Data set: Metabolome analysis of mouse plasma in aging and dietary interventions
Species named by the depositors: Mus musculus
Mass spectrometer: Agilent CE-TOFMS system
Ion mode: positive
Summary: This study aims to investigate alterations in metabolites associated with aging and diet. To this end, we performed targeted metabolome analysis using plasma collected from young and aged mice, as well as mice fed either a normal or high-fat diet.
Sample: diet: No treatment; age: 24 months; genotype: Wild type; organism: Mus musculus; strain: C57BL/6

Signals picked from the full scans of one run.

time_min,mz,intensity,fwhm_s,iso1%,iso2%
34.77,68.021,3.9e3,23,-,-
34.79,311.254,4.4e3,8,-,-
34.81,68.071,2.7e3,16,-,-
34.82,135.002,5.1e3,4,-,-
34.82,67.276,2.6e3,5,-,-
34.83,297.245,2.9e3,43,-,-
34.86,425.219,6.9e3,23,-,-
34.89,311.261,3.8e3,4,-,-
34.91,64.016,4.1e3,6,-,-
34.93,182.033,2.9e3,33,-,-
34.93,385.291,2.6e3,26,-,-
34.95,134.997,4.9e3,8,-,-
34.97,116.986,4.1e3,5,-,-
34.98,87.080,2.5e3,23,-,-
35.00,66.352,6.5e3,13,-,-
35.01,151.090,4.5e3,159,-,-
35.01,67.030,3.0e3,3,-,-
35.02,97.202,2.5e3,5,-,-
35.10,66.160,1.3e4,31,-,-
35.11,135.002,5.8e3,22,-,-
35.11,68.017,4.0e3,4,-,-
35.13,83.149,2.9e3,15,-,-
35.15,182.038,2.8e3,7,-,-
35.18,66.700,4.0e3,5,-,-
35.18,64.979,2.6e3,5,-,-
35.19,134.997,5.4e3,9,-,-
35.21,66.465,5.3e3,11,-,-
35.21,107.073,3.8e3,11,-,-
35.26,155.031,5.6e3,9,-,-
35.26,297.239,2.5e3,9,-,-
35.27,66.024,8.4e3,8,-,-
35.29,67.318,2.6e3,5,-,-
35.33,66.738,3.8e3,5,-,-
35.35,116.996,5.6e3,7,-,-
35.35,68.998,5.4e3,176,-,-
35.36,66.028,9.0e3,5,-,-
35.36,66.512,5.2e3,9,-,-
35.36,183.211,2.5e3,81,-,-
35.37,68.022,4.3e3,9,-,-
35.37,64.979,2.5e3,12,-,-
35.39,197.229,2.5e3,147,-,-
35.40,165.063,3.6e3,5,-,-
35.40,297.239,2.8e3,13,-,-
35.41,162.995,3.6e3,6,-,-
35.42,135.002,5.9e3,10,-,-
35.42,116.996,5.3e3,8,-,-
35.43,66.230,7.8e3,13,-,-
35.43,107.069,3.9e3,6,-,-
35.43,84.962,3.6e3,43,-,-
35.45,67.200,3.0e3,7,-,-
35.45,74.135,2.7e3,6,-,-
35.47,66.160,1.3e4,15,-,-
35.50,182.033,2.8e3,12,-,-
35.50,83.149,2.7e3,7,-,-
35.53,369.301,4.5e3,184,-,-
35.59,51.106,2.8e3,62,-,-
35.59,87.080,2.7e3,8,-,-
35.60,65.663,1.6e4,6,-,-
35.60,116.986,4.2e3,7,-,-
35.61,66.540,5.1e3,6,-,-
35.66,107.072,3.8e3,49,-,-
35.67,425.220,6.8e3,59,-,-
35.71,457.346,2.7e3,7,-,-
35.72,87.080,2.6e3,5,-,-
35.73,135.002,6.8e3,11,-,-
35.73,116.996,6.7e3,13,-,-
35.75,93.019,7.3e3,1965,-,-
35.77,65.996,9.2e3,8,-,-
35.78,66.563,4.8e3,7,-,-
35.79,67.138,4.3e3,5,-,-
35.79,67.167,3.4e3,4,-,-
35.80,66.230,8.2e3,9,-,-
35.81,66.352,6.4e3,7,-,-
35.82,117.010,2.8e3,7,-,-
35.83,66.160,1.3e4,9,-,-
35.85,66.206,9.3e3,7,-,-
35.85,67.030,3.2e3,9,-,-
35.85,297.239,2.6e3,6,-,-
35.85,67.399,2.5e3,9,-,-
35.87,83.149,2.8e3,21,-,-
35.91,66.314,6.6e3,4,-,-
35.91,66.738,3.9e3,6,-,-
35.91,68.018,3.7e3,6,-,-
35.91,97.202,3.3e3,12,-,-
35.92,165.058,3.4e3,27,-,-
35.92,457.353,2.9e3,39,-,-
35.92,87.081,2.7e3,26,-,-
35.93,162.990,5.2e3,49,-,-
35.95,135.002,5.3e3,15,-,-
35.95,162.995,3.4e3,7,-,-
35.97,66.338,6.3e3,7,-,-
35.99,66.310,6.6e3,5,-,-
35.99,385.291,2.8e3,55,-,-
36.01,297.245,2.6e3,14,-,-
36.02,116.997,4.5e3,4,-,-
36.06,116.986,4.5e3,7,-,-
36.06,67.025,3.2e3,5,-,-
36.10,66.314,6.7e3,5,-,-
36.13,64.984,2.6e3,7,-,-
36.15,66.578,4.5e3,6,-,-
36.17,66.024,8.8e3,10,-,-
36.17,66.540,5.0e3,7,-,-
36.17,134.997,4.9e3,10,-,-
36.18,67.025,3.1e3,5,-,-
36.18,68.075,2.7e3,5,-,-
36.21,66.366,6.2e3,6,-,-
36.22,182.038,2.8e3,10,-,-
36.23,425.219,6.1e3,8,-,-
36.23,107.072,4.1e3,49,-,-
36.25,69.000,5.0e3,11,-,-
36.25,68.022,4.1e3,12,-,-
36.26,66.446,5.6e3,6,-,-
36.26,67.309,2.7e3,7,-,-
36.30,66.766,3.7e3,7,-,-
36.31,165.063,3.6e3,14,-,-
36.32,66.427,5.6e3,5,-,-
36.33,66.479,5.4e3,5,-,-
36.33,66.512,5.1e3,9,-,-
36.36,66.870,3.4e3,7,-,-
36.37,65.701,1.5e4,7,-,-
36.37,66.352,6.3e3,5,-,-
36.37,116.986,4.3e3,5,-,-
36.38,83.149,2.9e3,20,-,-
36.39,66.230,8.1e3,15,-,-
36.39,68.997,5.0e3,7,-,-
36.39,311.254,4.8e3,191,-,-
36.39,67.276,2.7e3,13,-,-
36.39,297.245,2.5e3,16,-,-
36.40,74.136,2.6e3,5,-,-
36.41,162.995,3.5e3,8,-,-
36.42,457.346,2.7e3,9,-,-
36.45,61.041,2.5e3,139,-,-
36.46,425.220,6.6e3,11,-,-
36.46,68.017,3.7e3,7,-,-
36.47,69.000,4.7e3,4,-,-
36.48,125.039,3.1e3,366,-,-
36.49,182.033,2.8e3,9,-,-
36.50,68.022,4.1e3,4,-,-
36.52,297.245,2.5e3,16,-,-
36.53,65.930,9.5e3,5,-,-
36.53,66.024,8.9e3,5,-,-
36.53,51.106,2.7e3,56,-,-
36.55,66.860,3.7e3,9,-,-
36.55,457.353,2.8e3,12,-,-
36.58,116.996,5.9e3,9,-,-
36.58,162.991,5.1e3,35,-,-
36.58,87.080,2.6e3,29,-,-
36.58,385.291,2.6e3,34,-,-
36.60,134.997,5.4e3,23,-,-
36.61,84.077,2.5e3,75,-,-
36.63,66.888,3.2e3,4,-,-
36.63,182.038,2.6e3,3,-,-
36.65,297.239,2.5e3,5,-,-
36.67,97.171,8.4e3,162,-,-
36.67,87.042,3.8e3,466,-,-
36.68,68.021,4.0e3,11,-,-
36.68,67.228,3.0e3,8,-,-
36.69,135.002,5.9e3,5,-,-
36.72,67.025,3.3e3,6,-,-
36.73,68.997,5.0e3,6,-,-
36.76,117.010,2.7e3,5,-,-
36.79,66.945,3.4e3,5,-,-
36.79,67.375,2.6e3,5,-,-
36.81,66.160,1.3e4,18,-,-
36.81,116.996,6.0e3,3,-,-
36.81,66.681,4.3e3,9,-,-
36.81,182.033,3.4e3,11,-,-
36.82,297.239,2.7e3,12,-,-
36.85,182.038,2.7e3,4,-,-
36.87,83.149,2.8e3,19,-,-
36.91,67.021,3.1e3,5,-,-
36.93,457.353,3.0e3,49,-,-
36.97,66.181,1.3e4,10,-,-
36.98,66.230,8.0e3,15,-,-
36.98,66.474,5.1e3,6,-,-
36.99,66.615,4.5e3,6,-,-
36.99,68.019,4.1e3,7,-,-
36.99,183.211,2.5e3,119,-,-
37.00,134.997,6.1e3,8,-,-
37.00,165.059,4.1e3,22,-,-
37.02,66.160,1.3e4,14,-,-
37.03,65.986,8.7e3,5,-,-
37.06,68.022,3.8e3,5,-,-
37.06,87.081,2.9e3,32,-,-
37.07,68.072,2.6e3,7,-,-
37.08,67.276,2.8e3,8,-,-
37.09,67.238,2.8e3,5,-,-
37.09,297.239,2.7e3,9,-,-
37.11,182.033,3.2e3,57,-,-
37.11,385.291,3.0e3,54,-,-
37.15,297.245,2.5e3,17,-,-
37.16,66.024,8.9e3,15,-,-
37.16,51.106,2.6e3,55,-,-
37.18,66.841,3.6e3,4,-,-
37.18,74.136,2.7e3,16,-,-
37.19,67.394,2.5e3,5,-,-
37.20,107.072,3.6e3,13,-,-
37.21,68.020,4.1e3,21,-,-
37.21,151.095,3.6e3,6,-,-
37.22,165.059,3.4e3,15,-,-
